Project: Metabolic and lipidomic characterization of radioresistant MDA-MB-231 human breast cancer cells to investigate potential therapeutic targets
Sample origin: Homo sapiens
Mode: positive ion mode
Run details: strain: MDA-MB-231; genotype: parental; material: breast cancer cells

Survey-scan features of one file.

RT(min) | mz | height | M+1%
0.22 | 642.9 | 1.7e4 | -
0.22 | 826.4 | 1.6e4 | -
0.22 | 782.6 | 3.0e4 | -
0.22 | 564.1 | 2.0e4 | -
0.22 | 522.5 | 2.0e4 | -
0.22 | 537.0 | 2.0e4 | -
0.22 | 984.6 | 1.9e4 | -
0.22 | 1072.2 | 1.9e4 | -
0.22 | 744.4 | 1.9e4 | -
0.22 | 1040.1 | 1.8e4 | -
0.22 | 703.0 | 1.8e4 | -
0.22 | 1027.0 | 1.7e4 | -
0.23 | 985.3 | 2.8e4 | -
0.23 | 895.4 | 2.4e4 | -
0.23 | 1168.2 | 2.0e4 | -
0.23 | 754.6 | 1.7e4 | -
0.23 | 1060.7 | 1.7e4 | -
0.23 | 791.0 | 2.6e4 | -
0.23 | 508.8 | 2.5e4 | -
0.23 | 777.2 | 1.9e4 | -
0.23 | 648.9 | 1.9e4 | -
0.23 | 707.6 | 1.7e4 | -
0.23 | 799.7 | 2.7e4 | -
0.23 | 687.3 | 2.0e4 | -
0.23 | 1034.2 | 1.9e4 | -
0.23 | 782.5 | 3.1e4 | -
0.23 | 595.3 | 3.1e4 | -
0.23 | 684.0 | 1.9e4 | -
0.23 | 537.1 | 1.9e4 | -
0.23 | 671.4 | 1.8e4 | -
0.23 | 823.8 | 1.8e4 | -
0.23 | 1037.9 | 1.8e4 | 103
0.23 | 815.3 | 2.7e4 | -
0.23 | 719.9 | 2.3e4 | -
0.23 | 1035.2 | 2.3e4 | -
0.23 | 1034.0 | 2.1e4 | -
0.23 | 812.4 | 2.0e4 | -
0.23 | 734.0 | 2.0e4 | -
0.23 | 647.3 | 1.9e4 | -
0.23 | 632.5 | 1.7e4 | -
0.23 | 644.8 | 1.7e4 | -
0.24 | 834.5 | 2.4e4 | 69
0.24 | 1034.1 | 2.1e4 | -
0.24 | 632.8 | 1.9e4 | -
0.24 | 812.9 | 1.8e4 | -
0.24 | 1090.7 | 1.7e4 | -
0.24 | 640.8 | 2.4e4 | -
0.24 | 508.6 | 2.4e4 | -
0.24 | 831.0 | 2.2e4 | -
0.24 | 564.0 | 2.1e4 | 56
0.24 | 579.8 | 2.0e4 | -
0.24 | 624.5 | 1.9e4 | -
0.24 | 614.2 | 1.8e4 | -
0.24 | 639.5 | 1.8e4 | -
0.24 | 1039.2 | 1.7e4 | -
0.24 | 504.6 | 2.2e4 | -
0.24 | 1035.5 | 1.8e4 | -
0.24 | 686.2 | 1.7e4 | -
0.24 | 626.8 | 2.9e4 | -
0.24 | 615.0 | 2.7e4 | -
0.24 | 791.2 | 2.6e4 | -
0.24 | 1014.4 | 2.4e4 | -
0.24 | 619.2 | 2.1e4 | -
0.24 | 920.8 | 2.0e4 | -
0.24 | 1168.3 | 1.9e4 | -
0.24 | 683.8 | 1.8e4 | -
0.24 | 643.4 | 1.7e4 | -
0.24 | 1055.2 | 1.7e4 | -
0.24 | 833.2 | 2.7e4 | -
0.24 | 704.7 | 2.3e4 | -
0.24 | 782.3 | 2.3e4 | -
0.24 | 504.5 | 2.2e4 | -
0.24 | 986.7 | 2.1e4 | -
0.24 | 1043.8 | 1.9e4 | 66
0.24 | 813.2 | 1.9e4 | -
0.24 | 562.7 | 1.9e4 | -
0.24 | 812.1 | 1.9e4 | -
0.24 | 707.3 | 1.7e4 | -
0.25 | 808.9 | 2.5e4 | -
0.25 | 772.3 | 1.9e4 | -
0.25 | 591.8 | 1.8e4 | -
0.25 | 617.0 | 1.8e4 | -
0.25 | 676.4 | 1.7e4 | -
0.25 | 759.5 | 3.0e4 | -
0.25 | 792.3 | 2.6e4 | 49
0.25 | 721.6 | 2.2e4 | -
0.25 | 719.2 | 2.0e4 | -
0.25 | 789.6 | 3.2e4 | -
0.25 | 834.6 | 2.5e4 | 85
0.25 | 792.5 | 2.1e4 | 62
0.25 | 687.7 | 2.0e4 | -
0.25 | 628.9 | 1.9e4 | -
0.25 | 959.7 | 1.8e4 | -
0.25 | 671.0 | 1.7e4 | -
0.25 | 774.8 | 2.8e4 | -
0.25 | 687.1 | 2.4e4 | -
0.25 | 627.2 | 2.3e4 | -
0.25 | 590.9 | 2.2e4 | -
0.25 | 796.7 | 2.1e4 | -
0.25 | 773.1 | 2.1e4 | -
0.25 | 577.6 | 1.8e4 | -
0.25 | 722.5 | 1.7e4 | -
0.25 | 716.6 | 1.7e4 | -
0.25 | 612.9 | 2.8e4 | -
0.25 | 1071.5 | 2.1e4 | -
0.25 | 746.8 | 2.1e4 | -
0.25 | 1041.5 | 1.8e4 | -
0.26 | 627.0 | 2.8e4 | -
0.26 | 1168.6 | 2.2e4 | -
0.26 | 758.0 | 1.9e4 | -
0.26 | 816.4 | 3.4e4 | -
0.26 | 817.0 | 3.1e4 | -
0.26 | 734.2 | 3.0e4 | -
0.26 | 592.3 | 2.7e4 | -
0.26 | 533.2 | 2.3e4 | -
0.26 | 615.1 | 1.9e4 | -
0.26 | 622.3 | 1.9e4 | -
0.26 | 1057.4 | 1.9e4 | 80
0.26 | 585.2 | 2.4e4 | -
0.26 | 794.5 | 2.3e4 | -
0.26 | 684.1 | 2.1e4 | -
0.26 | 591.3 | 1.9e4 | -
0.26 | 575.8 | 1.7e4 | -
0.26 | 805.5 | 2.4e4 | -
0.26 | 1037.4 | 2.3e4 | -
0.26 | 747.4 | 2.1e4 | -
0.26 | 907.8 | 1.8e4 | -
0.26 | 1033.1 | 1.8e4 | -
0.26 | 831.2 | 1.6e4 | -
0.27 | 784.2 | 2.9e4 | -
0.27 | 759.1 | 2.8e4 | -
0.27 | 795.4 | 2.4e4 | -
0.27 | 810.3 | 2.2e4 | -
0.27 | 631.0 | 2.2e4 | -
0.27 | 752.6 | 1.7e4 | -
0.27 | 578.1 | 2.8e4 | -
0.27 | 685.1 | 2.0e4 | -
0.27 | 623.7 | 1.8e4 | -
0.27 | 1070.6 | 1.7e4 | -
0.27 | 706.5 | 2.3e4 | -
0.27 | 783.0 | 2.1e4 | -
0.27 | 719.3 | 2.0e4 | -
0.27 | 1070.1 | 1.8e4 | -
0.27 | 1070.0 | 1.8e4 | -
0.27 | 1088.2 | 1.8e4 | -
0.27 | 467.1 | 1.6e4 | -
0.27 | 1009.0 | 3.0e4 | -
0.27 | 835.0 | 2.4e4 | -
0.27 | 799.3 | 2.4e4 | -
0.27 | 986.5 | 2.3e4 | -
0.27 | 832.6 | 2.1e4 | -
0.27 | 596.9 | 1.8e4 | -
0.27 | 814.6 | 2.6e4 | -
0.27 | 798.6 | 2.5e4 | -
0.27 | 703.5 | 2.3e4 | -
0.27 | 754.5 | 1.9e4 | -
0.27 | 813.6 | 1.8e4 | -
0.27 | 1036.2 | 1.7e4 | -
0.27 | 821.9 | 1.7e4 | -
0.28 | 785.1 | 2.7e4 | -
0.28 | 1055.8 | 1.9e4 | -
0.28 | 794.8 | 1.7e4 | -
0.28 | 676.9 | 1.7e4 | -
0.28 | 733.2 | 3.2e4 | -
0.28 | 758.0 | 2.9e4 | -
0.28 | 895.7 | 2.9e4 | -
0.28 | 718.4 | 2.7e4 | 60
0.28 | 721.4 | 2.7e4 | -
0.28 | 822.5 | 2.5e4 | -
0.28 | 595.8 | 2.3e4 | -
0.28 | 705.4 | 2.0e4 | -
0.28 | 747.4 | 2.0e4 | -
0.28 | 780.0 | 2.0e4 | -
0.28 | 614.8 | 2.0e4 | -
0.28 | 614.0 | 1.9e4 | -
0.28 | 614.4 | 1.9e4 | -
0.28 | 780.4 | 1.8e4 | -
0.28 | 579.3 | 2.9e4 | -
0.28 | 824.4 | 2.1e4 | -
0.28 | 623.1 | 1.8e4 | -
0.28 | 633.0 | 1.8e4 | -
0.28 | 959.9 | 1.7e4 | -
0.28 | 595.9 | 2.5e4 | -
0.28 | 626.7 | 2.4e4 | -
0.28 | 747.4 | 2.1e4 | -
0.28 | 641.2 | 1.9e4 | -
0.28 | 808.9 | 1.6e4 | -
0.28 | 835.0 | 2.2e4 | -
0.28 | 833.3 | 2.2e4 | -
0.28 | 613.1 | 2.1e4 | -
0.28 | 794.2 | 1.9e4 | -
0.28 | 1032.7 | 1.8e4 | -
0.28 | 773.8 | 1.8e4 | -
0.28 | 639.1 | 1.7e4 | -
0.28 | 957.7 | 1.7e4 | -
0.28 | 617.1 | 1.6e4 | -
0.29 | 808.5 | 2.5e4 | 78
0.29 | 806.3 | 2.4e4 | -
0.29 | 772.8 | 2.0e4 | -
0.29 | 685.0 | 1.8e4 | -
0.29 | 1019.4 | 1.8e4 | -
0.29 | 593.9 | 3.3e4 | -
0.29 | 592.5 | 2.8e4 | -
0.29 | 822.9 | 2.3e4 | -
0.29 | 564.1 | 2.1e4 | -
0.29 | 896.6 | 2.1e4 | -
0.29 | 836.6 | 2.1e4 | -
0.29 | 730.6 | 2.1e4 | -
0.29 | 626.4 | 2.1e4 | -
0.29 | 1014.7 | 1.8e4 | -
0.29 | 798.9 | 2.7e4 | -
0.29 | 576.6 | 2.7e4 | -
0.29 | 775.2 | 2.3e4 | -
0.29 | 766.4 | 2.0e4 | -
0.29 | 590.8 | 2.0e4 | -
0.29 | 704.5 | 1.9e4 | -
0.29 | 718.4 | 2.7e4 | -
0.29 | 577.2 | 2.1e4 | -
0.29 | 840.8 | 1.9e4 | -
0.29 | 703.2 | 2.1e4 | -
0.29 | 763.1 | 2.0e4 | 69
0.29 | 562.7 | 1.9e4 | -
0.29 | 810.0 | 1.7e4 | -
0.29 | 829.2 | 1.7e4 | -
0.30 | 782.5 | 2.9e4 | -
0.30 | 508.6 | 2.9e4 | -
0.30 | 814.7 | 2.3e4 | -
0.30 | 826.3 | 2.2e4 | 71
0.30 | 718.6 | 2.1e4 | -
0.30 | 685.8 | 2.1e4 | 70
0.30 | 596.2 | 1.9e4 | -
0.30 | 616.4 | 1.8e4 | -
0.30 | 984.7 | 1.8e4 | -
0.30 | 831.5 | 1.7e4 | -
0.30 | 684.2 | 1.7e4 | -
0.30 | 1169.3 | 2.4e4 | -
0.30 | 680.0 | 1.8e4 | -
0.30 | 1072.3 | 1.7e4 | -
0.30 | 608.4 | 3.2e4 | -
0.30 | 808.6 | 2.2e4 | -
0.30 | 809.4 | 2.1e4 | -
0.30 | 797.7 | 2.1e4 | -
0.30 | 690.2 | 2.1e4 | -
0.30 | 612.4 | 2.0e4 | -
0.30 | 1042.4 | 1.9e4 | -
0.30 | 585.4 | 1.8e4 | -
0.30 | 750.2 | 1.7e4 | -
0.30 | 1104.3 | 1.7e4 | -
0.30 | 590.2 | 1.7e4 | -
0.30 | 626.7 | 2.5e4 | -
0.30 | 1036.9 | 2.2e4 | -
0.30 | 811.7 | 2.0e4 | -
0.30 | 1041.8 | 2.0e4 | -
0.30 | 707.5 | 1.9e4 | -
0.30 | 742.3 | 1.8e4 | -
0.30 | 777.3 | 1.7e4 | -
0.30 | 894.7 | 1.7e4 | -
0.30 | 629.1 | 1.7e4 | -
0.30 | 799.9 | 3.4e4 | -
0.30 | 832.7 | 2.6e4 | -
0.30 | 591.4 | 2.2e4 | -
0.30 | 1168.5 | 2.1e4 | -
0.30 | 748.5 | 2.0e4 | -
0.30 | 782.9 | 1.9e4 | -
0.31 | 842.9 | 1.9e4 | 80
0.31 | 1033.4 | 1.8e4 | 95
0.31 | 719.9 | 1.7e4 | -
0.31 | 768.7 | 3.1e4 | -
0.31 | 813.8 | 2.1e4 | -
0.31 | 1040.7 | 2.1e4 | -
0.31 | 591.9 | 2.0e4 | -
0.31 | 734.8 | 1.9e4 | -
0.31 | 746.9 | 1.9e4 | -
0.31 | 616.2 | 1.7e4 | -
0.31 | 1168.1 | 2.0e4 | -
0.31 | 706.6 | 2.6e4 | -
0.31 | 793.1 | 1.8e4 | -
0.31 | 1071.1 | 1.8e4 | 104
0.31 | 807.8 | 1.6e4 | -
0.31 | 565.0 | 1.6e4 | -
0.32 | 721.5 | 2.6e4 | -
0.32 | 812.5 | 2.3e4 | -
0.32 | 810.7 | 2.2e4 | -
0.32 | 733.1 | 2.2e4 | -
0.32 | 609.5 | 2.1e4 | -
0.32 | 615.2 | 2.0e4 | -
0.32 | 1043.9 | 1.8e4 | -
0.32 | 1037.4 | 1.8e4 | -
0.32 | 810.6 | 2.7e4 | -
0.32 | 796.2 | 2.3e4 | 67
0.32 | 747.6 | 2.1e4 | -
0.32 | 1069.2 | 2.0e4 | -
0.32 | 670.4 | 1.7e4 | -
0.32 | 596.4 | 1.7e4 | -
0.32 | 639.2 | 1.7e4 | -
0.32 | 720.9 | 3.2e4 | -
0.32 | 796.8 | 2.6e4 | -
0.32 | 504.6 | 2.2e4 | -
0.32 | 1032.6 | 2.0e4 | -
0.32 | 752.4 | 1.8e4 | -
0.32 | 841.3 | 1.7e4 | -
0.32 | 718.5 | 2.6e4 | -
0.32 | 822.8 | 2.6e4 | -
0.32 | 643.0 | 2.4e4 | -
0.32 | 607.4 | 2.3e4 | -
0.32 | 706.5 | 2.0e4 | -
0.32 | 986.4 | 1.9e4 | -
0.33 | 1036.2 | 3.4e4 | -
0.33 | 744.4 | 2.2e4 | -
0.33 | 734.1 | 1.9e4 | -
0.33 | 640.3 | 1.9e4 | -
0.33 | 611.8 | 2.9e4 | -
0.33 | 757.9 | 2.6e4 | -
0.33 | 768.5 | 2.6e4 | 66
0.33 | 795.9 | 2.3e4 | -
0.33 | 943.8 | 2.1e4 | -
0.33 | 746.1 | 2.0e4 | -
0.33 | 692.4 | 2.0e4 | -
0.33 | 625.0 | 2.4e4 | -
0.33 | 798.5 | 2.3e4 | -
0.33 | 704.3 | 2.1e4 | -
0.33 | 814.4 | 2.0e4 | -
0.33 | 601.0 | 1.7e4 | -
0.33 | 831.1 | 1.9e4 | -
0.34 | 821.1 | 3.0e4 | -
0.34 | 985.5 | 2.3e4 | 53
0.34 | 626.0 | 2.2e4 | -
0.34 | 768.3 | 2.1e4 | -
0.34 | 833.1 | 2.1e4 | -
0.34 | 1015.5 | 2.1e4 | -
0.34 | 1036.6 | 1.8e4 | -
0.34 | 592.6 | 3.0e4 | -
0.34 | 1042.2 | 2.9e4 | 68
0.34 | 1008.9 | 2.6e4 | -
0.34 | 624.9 | 2.4e4 | -
0.34 | 504.6 | 2.3e4 | 52
0.34 | 607.1 | 2.0e4 | -
0.34 | 597.1 | 1.8e4 | -
0.34 | 642.9 | 1.8e4 | -
0.34 | 782.6 | 3.0e4 | 79
0.34 | 820.6 | 2.7e4 | -
0.34 | 774.7 | 2.6e4 | -
0.34 | 585.1 | 2.6e4 | -
0.34 | 749.6 | 2.3e4 | -
0.34 | 522.8 | 2.0e4 | -
0.34 | 805.7 | 1.9e4 | -
0.34 | 944.1 | 1.9e4 | -
0.34 | 1009.4 | 3.0e4 | -
0.34 | 815.2 | 3.0e4 | -
0.34 | 1036.1 | 2.6e4 | 88
0.34 | 1035.6 | 2.4e4 | -
0.34 | 686.2 | 1.9e4 | -
0.34 | 642.5 | 1.8e4 | -
0.34 | 1039.1 | 1.7e4 | 82
0.34 | 1168.0 | 1.7e4 | -
0.34 | 706.5 | 2.2e4 | -
0.34 | 812.5 | 2.1e4 | -
0.34 | 823.5 | 1.9e4 | -
0.34 | 744.5 | 1.9e4 | -
0.35 | 985.2 | 3.1e4 | -
0.35 | 593.4 | 3.1e4 | -
0.35 | 796.6 | 3.0e4 | -
0.35 | 623.1 | 2.3e4 | -
0.35 | 564.4 | 1.9e4 | -
0.35 | 642.2 | 1.8e4 | -
0.35 | 1045.1 | 1.8e4 | 85
0.35 | 594.0 | 3.0e4 | -
0.35 | 598.7 | 2.0e4 | -
0.35 | 748.3 | 1.9e4 | -
0.35 | 607.7 | 1.8e4 | -
0.35 | 931.4 | 1.8e4 | -
0.35 | 844.2 | 1.7e4 | -
0.35 | 1168.6 | 2.2e4 | -
0.35 | 596.7 | 1.8e4 | -
0.35 | 748.7 | 2.1e4 | -
0.35 | 616.8 | 2.0e4 | -
0.35 | 1039.2 | 2.0e4 | -
0.35 | 676.9 | 2.0e4 | -
0.35 | 579.6 | 1.9e4 | -
0.35 | 1029.6 | 1.7e4 | -
0.35 | 631.0 | 1.7e4 | -
0.35 | 610.4 | 3.2e4 | -
0.35 | 608.3 | 3.1e4 | -
0.35 | 820.9 | 2.8e4 | -
0.35 | 808.5 | 2.6e4 | -
0.35 | 791.5 | 2.0e4 | -
0.35 | 522.3 | 1.8e4 | -
0.35 | 639.0 | 1.8e4 | -
0.35 | 1033.7 | 1.7e4 | -
0.35 | 670.9 | 1.6e4 | -
0.36 | 818.0 | 3.3e4 | -
0.36 | 593.0 | 3.1e4 | -
0.36 | 577.9 | 2.8e4 | -
0.36 | 815.8 | 2.1e4 | -
0.36 | 564.1 | 2.0e4 | -
0.36 | 1155.9 | 1.7e4 | -
0.36 | 480.7 | 1.7e4 | -
0.36 | 1043.9 | 1.6e4 | -
0.36 | 591.1 | 2.1e4 | -
0.36 | 616.6 | 1.9e4 | -
